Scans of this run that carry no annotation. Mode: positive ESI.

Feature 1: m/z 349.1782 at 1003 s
strong (above 50% of base peak)	349.183
weak (below 10%)	83.899; 105.068; 150.086; 195.100; 203.031; 205.982; 209.113; 246.160; 263.102; 315.271; 318.207; 345.722; 347.243

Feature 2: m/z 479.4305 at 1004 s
strong (above 50% of base peak)	461.430; 479.435
medium (10-50%)	100.081; 125.107; 167.066; 225.142; 321.317; 421.358; 422.363; 423.371; 441.385; 462.432; 463.430; 477.307

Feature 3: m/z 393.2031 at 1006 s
strong (above 50% of base peak)	139.117; 164.991; 168.988; 185.137; 192.982; 203.053; 207.126; 242.830; 250.142; 269.180; 315.691; 343.793; 355.208; 370.992

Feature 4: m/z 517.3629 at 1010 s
strong (above 50% of base peak)	335.256; 479.306; 515.289
medium (10-50%)	138.135; 147.043; 192.151; 194.997; 203.189; 205.183; 310.967; 333.232; 372.773; 481.364; 515.365

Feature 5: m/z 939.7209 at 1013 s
strong (above 50% of base peak)	481.363
medium (10-50%)	165.053; 441.305; 479.285; 479.311; 482.365; 483.378
weak (below 10%)	289.154; 333.218; 335.274; 481.555; 484.374; 514.264; 536.425

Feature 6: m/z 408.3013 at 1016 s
strong (above 50% of base peak)	408.304
weak (below 10%)	121.108; 145.100; 159.122; 189.163; 212.149; 229.191; 241.204; 278.959; 309.198; 339.312; 391.301; 393.297; 405.277

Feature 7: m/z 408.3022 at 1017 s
strong (above 50% of base peak)	408.306
weak (below 10%)	105.068; 119.083; 133.101; 139.032; 163.153; 201.163; 217.203; 269.183; 282.160; 309.134; 353.058; 390.278; 392.286

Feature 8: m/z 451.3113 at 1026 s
strong (above 50% of base peak)	451.317
medium (10-50%)	173.077; 217.161; 435.329; 449.300
weak (below 10%)	221.181; 224.106; 249.151; 277.220; 311.079; 352.782; 369.193; 392.341; 403.058

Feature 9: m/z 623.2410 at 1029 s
strong (above 50% of base peak)	623.247
medium (10-50%)	251.189; 407.217; 490.232; 491.200; 500.195; 518.238; 530.229; 545.208; 545.251; 546.211; 573.215; 606.235
weak (below 10%)	575.190

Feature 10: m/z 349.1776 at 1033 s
strong (above 50% of base peak)	349.182
medium (10-50%)	347.196
weak (below 10%)	119.961; 158.130; 211.055; 211.964; 226.146; 241.229; 274.328; 280.121; 284.847; 289.299; 309.218; 320.722

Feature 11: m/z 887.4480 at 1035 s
strong (above 50% of base peak)	887.458
medium (10-50%)	527.247; 848.491; 884.599; 884.977
weak (below 10%)	137.140; 164.069; 225.198; 410.194; 509.221; 514.160; 740.286; 771.381; 883.613

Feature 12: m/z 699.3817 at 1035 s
strong (above 50% of base peak)	699.386
medium (10-50%)	158.970; 443.150; 523.365; 697.434; 697.549
weak (below 10%)	109.096; 146.051; 217.099; 263.127; 269.186; 439.143; 446.005; 697.478

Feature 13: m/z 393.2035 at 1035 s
strong (above 50% of base peak)	393.209
medium (10-50%)	262.176; 263.188
weak (below 10%)	137.128; 145.105; 149.135; 175.065; 260.159; 264.178; 287.247; 300.192; 375.275; 377.302; 379.307

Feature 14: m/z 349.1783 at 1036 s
strong (above 50% of base peak)	349.183
medium (10-50%)	347.194
weak (below 10%)	82.876; 87.022; 165.083; 173.130; 181.990; 196.167; 210.182; 229.047; 293.969; 346.333; 347.267; 347.341

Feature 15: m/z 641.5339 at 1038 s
strong (above 50% of base peak)	115.085; 132.991; 142.121; 217.100; 266.912; 347.302; 365.314; 366.294; 389.261; 399.322; 565.822; 583.399; 639.409; 639.466

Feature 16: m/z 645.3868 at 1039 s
strong (above 50% of base peak)	645.394
medium (10-50%)	217.105; 585.376; 627.392; 642.550; 643.372
weak (below 10%)	109.105; 288.078; 444.881; 455.351; 523.614; 571.299; 584.398; 642.470

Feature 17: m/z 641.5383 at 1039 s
strong (above 50% of base peak)	641.547
medium (10-50%)	109.101; 115.089; 139.145; 163.140; 319.220; 329.168; 482.752; 496.298; 538.220; 583.398; 608.110; 638.604; 639.421

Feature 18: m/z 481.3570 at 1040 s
strong (above 50% of base peak)	479.438
medium (10-50%)	80.011; 126.127; 162.067; 203.028; 321.333; 421.358; 422.344; 429.083; 457.108; 461.431; 462.427; 464.341; 479.341

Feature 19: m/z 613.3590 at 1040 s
strong (above 50% of base peak)	64.882; 134.060; 148.959; 180.104; 201.126; 217.196; 236.148; 311.264; 376.240; 404.330; 456.369; 474.375; 475.380; 610.412

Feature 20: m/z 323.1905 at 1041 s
strong (above 50% of base peak)	99.084; 137.057; 205.155; 230.084; 234.071; 237.108; 261.265; 267.260; 285.274; 296.798; 302.708; 309.281; 321.150; 321.194

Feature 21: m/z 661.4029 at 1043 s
strong (above 50% of base peak)	661.412
medium (10-50%)	173.080; 439.207; 476.272; 495.264; 548.322; 589.357; 590.353
weak (below 10%)	377.206; 477.281; 503.329; 534.319; 537.411; 658.511

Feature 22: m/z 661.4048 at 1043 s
strong (above 50% of base peak)	661.411
medium (10-50%)	476.269; 589.354; 590.357
weak (below 10%)	277.149; 385.167; 407.215; 462.255; 495.265; 534.319; 535.315; 548.331; 605.346; 607.393

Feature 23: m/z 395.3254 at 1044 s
strong (above 50% of base peak)	393.209
medium (10-50%)	125.128; 231.178; 269.191; 271.200; 293.221; 377.319; 395.326
weak (below 10%)	137.133; 157.098; 159.118; 197.126; 298.212; 299.267

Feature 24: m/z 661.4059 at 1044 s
strong (above 50% of base peak)	661.413
medium (10-50%)	476.272; 589.358
weak (below 10%)	222.109; 277.154; 305.248; 377.200; 439.204; 462.252; 463.261; 477.266; 534.316; 548.326; 607.381

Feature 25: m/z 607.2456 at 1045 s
strong (above 50% of base peak)	607.254
medium (10-50%)	519.232; 547.231; 548.246; 579.259
weak (below 10%)	248.890; 282.046; 378.320; 427.362; 433.190; 475.209; 520.237; 580.255; 605.410

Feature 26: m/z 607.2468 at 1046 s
strong (above 50% of base peak)	607.254
medium (10-50%)	547.231; 579.258
weak (below 10%)	446.203; 447.218; 476.211; 491.207; 519.236; 520.249; 521.238; 548.236; 580.267; 581.262; 589.221

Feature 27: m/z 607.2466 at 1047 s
strong (above 50% of base peak)	607.253
medium (10-50%)	519.235; 547.232; 579.256
weak (below 10%)	129.987; 173.076; 474.201; 475.210; 491.208; 520.239; 548.238; 550.219; 561.251; 580.261

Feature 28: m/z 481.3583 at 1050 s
strong (above 50% of base peak)	481.365
medium (10-50%)	479.350
weak (below 10%)	175.149; 225.144; 246.122; 343.226; 345.232; 421.355; 441.297; 447.870; 461.423; 462.430; 479.281; 479.439

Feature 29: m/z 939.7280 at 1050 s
strong (above 50% of base peak)	481.365
medium (10-50%)	479.350; 480.351; 482.365
weak (below 10%)	483.368; 937.729

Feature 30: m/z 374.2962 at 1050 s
strong (above 50% of base peak)	130.946; 142.126; 181.110; 221.129; 226.244; 235.165; 250.164; 252.891; 270.959; 305.155; 314.021; 333.028; 335.288; 340.861

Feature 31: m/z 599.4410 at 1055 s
strong (above 50% of base peak)	599.447
weak (below 10%)	140.970; 147.116; 217.104; 227.954; 271.176; 301.136; 355.786; 434.385; 445.254; 463.295; 523.212; 597.332; 597.389

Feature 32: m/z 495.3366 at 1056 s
strong (above 50% of base peak)	493.324; 495.342
medium (10-50%)	226.945
weak (below 10%)	133.098; 186.121; 273.195; 275.076; 308.147; 338.257; 358.283; 435.280; 456.315; 476.436; 479.673

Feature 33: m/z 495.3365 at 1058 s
strong (above 50% of base peak)	493.327; 495.340
medium (10-50%)	173.106; 341.681; 455.315; 455.713; 493.249
weak (below 10%)	136.114; 165.058; 260.053; 277.180; 281.068; 391.179; 459.396

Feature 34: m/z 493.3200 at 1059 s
strong (above 50% of base peak)	451.333; 491.316; 491.404
medium (10-50%)	119.082; 148.050; 184.077; 241.103; 261.291; 269.014; 315.275; 378.088; 430.982; 439.352; 477.336

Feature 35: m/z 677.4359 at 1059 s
strong (above 50% of base peak)	677.441
medium (10-50%)	217.101; 313.271; 495.362
weak (below 10%)	136.056; 223.026; 276.277; 407.201; 448.309; 484.832; 498.362; 600.414; 617.417; 635.369

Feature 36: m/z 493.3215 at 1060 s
strong (above 50% of base peak)	493.325
medium (10-50%)	491.313
weak (below 10%)	173.078; 174.092; 224.857; 257.153; 310.268; 412.858; 445.375; 449.327; 451.312; 475.445; 489.834; 490.421

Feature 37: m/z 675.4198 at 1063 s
strong (above 50% of base peak)	449.254; 490.284; 491.287; 603.369
medium (10-50%)	137.096; 173.076; 222.108; 323.202; 450.259; 455.313; 476.285; 604.362; 663.450; 673.266

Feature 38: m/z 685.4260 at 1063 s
strong (above 50% of base peak)	685.431
medium (10-50%)	158.955; 173.043; 173.080; 225.045; 269.075; 329.124; 383.248; 410.262; 595.540; 629.846; 683.328; 683.367; 683.441

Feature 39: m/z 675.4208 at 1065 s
strong (above 50% of base peak)	675.429
medium (10-50%)	603.372
weak (below 10%)	335.146; 349.214; 377.211; 476.280; 490.283; 491.282; 548.329; 562.339; 604.374; 605.397; 619.367; 672.498

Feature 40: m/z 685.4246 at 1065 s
strong (above 50% of base peak)	173.078; 217.099; 226.957; 227.121; 241.099; 358.151; 381.990; 407.250; 425.224; 474.367; 609.193; 681.426; 683.383; 683.922

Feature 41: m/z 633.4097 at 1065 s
strong (above 50% of base peak)	158.967; 205.130; 217.108; 249.204; 320.223; 323.079; 356.176; 403.161; 451.372; 460.390; 494.325; 563.272; 613.391; 631.487

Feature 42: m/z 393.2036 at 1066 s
strong (above 50% of base peak)	393.208
medium (10-50%)	323.195; 324.188
weak (below 10%)	101.039; 119.040; 143.089; 153.019; 155.092; 163.143; 197.138; 205.032; 342.396; 352.240; 391.293

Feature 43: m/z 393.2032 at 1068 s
strong (above 50% of base peak)	393.209
medium (10-50%)	323.193; 375.304
weak (below 10%)	123.109; 149.025; 192.096; 242.139; 249.026; 250.174; 317.342; 336.251; 341.354; 391.197; 391.251

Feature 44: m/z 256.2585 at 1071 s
strong (above 50% of base peak)	256.262
weak (below 10%)	105.090; 113.941; 125.094; 137.136; 149.142; 152.962; 153.162; 156.134; 185.147; 186.116; 196.108; 239.151; 246.751

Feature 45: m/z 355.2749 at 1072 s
strong (above 50% of base peak)	353.265
weak (below 10%)	107.083; 153.986; 184.055; 191.140; 197.060; 315.159; 315.840; 326.196; 328.381; 330.173; 335.317; 347.286; 350.092

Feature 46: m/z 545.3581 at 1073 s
strong (above 50% of base peak)	113.101; 145.974; 195.098; 207.996; 309.211; 319.227; 321.857; 327.189; 479.332; 480.347; 501.325; 501.378; 519.822; 542.128

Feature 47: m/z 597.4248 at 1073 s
strong (above 50% of base peak)	597.428
medium (10-50%)	266.249; 335.254; 345.230; 595.279
weak (below 10%)	105.078; 217.042; 267.163; 271.173; 289.211; 355.843; 507.364; 527.222; 531.435

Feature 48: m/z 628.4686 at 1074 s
strong (above 50% of base peak)	236.148; 390.251; 474.381
medium (10-50%)	115.074; 133.068; 173.076; 191.090; 211.092; 299.185; 475.387; 525.231; 625.237; 625.284; 625.371

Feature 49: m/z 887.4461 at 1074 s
strong (above 50% of base peak)	887.454
medium (10-50%)	225.193; 283.157; 294.946; 299.191; 337.270; 379.342; 447.288; 479.333; 495.344; 597.473; 712.654; 723.957; 729.441

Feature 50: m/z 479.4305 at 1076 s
strong (above 50% of base peak)	461.426; 479.435
medium (10-50%)	121.097; 127.977; 197.770; 199.150; 225.148; 291.143; 447.478; 461.290; 462.422; 463.445; 477.313; 477.333

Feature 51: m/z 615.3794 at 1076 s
strong (above 50% of base peak)	615.387
medium (10-50%)	283.727; 435.321; 613.404
weak (below 10%)	169.918; 193.193; 217.098; 233.149; 301.117; 328.233; 411.727; 427.287; 573.422; 575.139

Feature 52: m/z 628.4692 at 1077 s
strong (above 50% of base peak)	628.476
medium (10-50%)	159.088; 173.072; 175.133; 236.148; 308.176; 357.248; 390.247; 391.253; 456.347; 456.374; 474.379; 625.259; 626.405

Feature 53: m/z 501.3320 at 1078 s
strong (above 50% of base peak)	501.336
medium (10-50%)	226.949; 236.148; 499.338
weak (below 10%)	73.889; 158.960; 159.113; 189.174; 263.140; 273.099; 300.205; 312.284; 423.350; 498.200

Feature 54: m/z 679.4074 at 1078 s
strong (above 50% of base peak)	679.417
medium (10-50%)	677.417
weak (below 10%)	218.110; 264.161; 363.175; 371.843; 401.226; 496.288; 505.356; 511.341; 592.436; 613.399; 676.421; 677.371

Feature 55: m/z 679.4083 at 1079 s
strong (above 50% of base peak)	679.418
weak (below 10%)	129.994; 217.105; 221.081; 226.947; 398.333; 455.320; 571.346; 592.440; 613.412; 663.462; 675.443; 677.436; 677.538

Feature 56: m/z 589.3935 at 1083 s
strong (above 50% of base peak)	409.343
medium (10-50%)	157.093; 165.093; 173.071; 269.284; 355.256; 410.349; 482.322; 570.607; 587.424; 589.389
weak (below 10%)	175.112; 215.107; 227.176

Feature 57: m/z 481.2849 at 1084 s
strong (above 50% of base peak)	481.290
medium (10-50%)	355.220; 479.436
weak (below 10%)	279.148; 321.324; 323.322; 356.233; 392.234; 421.358; 425.273; 441.298; 461.427; 479.293; 479.348

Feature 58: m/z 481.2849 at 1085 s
strong (above 50% of base peak)	481.290
medium (10-50%)	355.224; 479.348; 479.440
weak (below 10%)	246.114; 293.215; 321.327; 356.227; 395.680; 441.292; 461.428; 462.419; 463.424; 479.293

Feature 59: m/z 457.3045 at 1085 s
strong (above 50% of base peak)	315.231; 457.309
medium (10-50%)	121.102; 135.115; 147.116; 254.235; 316.237; 333.241; 391.279; 439.354; 454.392; 455.309
weak (below 10%)	215.181; 419.346

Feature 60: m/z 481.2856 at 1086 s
strong (above 50% of base peak)	481.291
medium (10-50%)	355.223; 461.425; 479.345; 479.436
weak (below 10%)	275.192; 321.323; 356.220; 385.953; 391.734; 421.358; 442.310; 462.422; 463.420

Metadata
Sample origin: Peltigera hymenina (lichen)
Acquired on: maXis
Run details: extract: 50:50 acetonitrile/water; method: UHPLC C18, Maxis Q-TOF, positive ESI; material: lichen surface scrape
Study: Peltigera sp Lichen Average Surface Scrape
